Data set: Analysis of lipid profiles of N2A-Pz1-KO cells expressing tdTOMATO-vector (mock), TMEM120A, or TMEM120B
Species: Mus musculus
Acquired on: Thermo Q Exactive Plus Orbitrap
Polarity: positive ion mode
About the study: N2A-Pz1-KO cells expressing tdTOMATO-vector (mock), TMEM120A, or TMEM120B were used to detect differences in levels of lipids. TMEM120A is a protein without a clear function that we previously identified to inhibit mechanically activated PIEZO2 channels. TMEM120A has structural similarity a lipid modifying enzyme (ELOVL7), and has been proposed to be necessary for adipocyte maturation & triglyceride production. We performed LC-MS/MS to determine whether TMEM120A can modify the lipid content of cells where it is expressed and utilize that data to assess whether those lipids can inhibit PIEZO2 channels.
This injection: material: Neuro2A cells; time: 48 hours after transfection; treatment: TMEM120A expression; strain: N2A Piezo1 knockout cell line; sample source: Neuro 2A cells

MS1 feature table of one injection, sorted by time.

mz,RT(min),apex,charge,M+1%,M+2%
461.2634,9.83,1.3e5,-,-,-
695.4674,9.83,1.3e5,-,-,-
386.3620,9.83,9.5e4,-,-,-
594.3521,9.84,2.6e5,-,-,-
573.5361,9.84,2.2e5,1,56,-
502.3255,9.84,1.1e5,-,-,-
650.4379,9.85,5.6e5,1,40,-
984.6446,9.85,1.5e5,-,-,-
676.4149,9.85,1.2e5,-,-,-
654.4329,9.86,7.2e5,-,-,-
511.3582,9.86,4.7e5,-,-,-
694.4643,9.86,3.3e5,-,-,-
512.3339,9.86,3.2e5,1,28,-
532.3370,9.86,2.9e5,-,-,-
520.3160,9.86,1.8e5,-,-,-
645.4647,9.87,2.0e5,2,81,-
655.4364,9.88,2.4e5,-,-,-
906.6709,9.88,1.4e5,1,47,-
560.3699,9.88,9.0e4,-,-,-
664.4172,9.88,9.0e4,-,-,-
524.2717,9.89,3.2e5,1,29,-
377.3255,9.89,1.8e5,-,-,-
623.9532,9.89,1.7e5,-,-,-
662.4378,9.89,1.2e5,-,-,-
533.3395,9.89,1.1e5,-,-,-
462.3522,9.90,1.1e5,2,46,-
351.2135,9.90,1.0e5,-,-,-
394.3520,9.91,8.4e5,1,28,-
1009.6238,9.91,1.3e5,1,58,-
554.1751,9.91,1.2e5,-,-,-
438.2973,9.92,7.2e5,1,24,-
385.2917,9.92,4.4e5,1,26,-
374.3622,9.92,4.0e5,-,-,-
332.3153,9.92,3.2e5,-,-,-
380.3364,9.92,2.8e5,1,37,-
465.2969,9.92,2.2e5,-,-,-
311.2577,9.92,2.1e5,-,-,-
354.2632,9.92,1.9e5,1,23,-
399.3074,9.92,1.3e5,-,-,-
309.2393,9.93,7.7e5,1,19,-
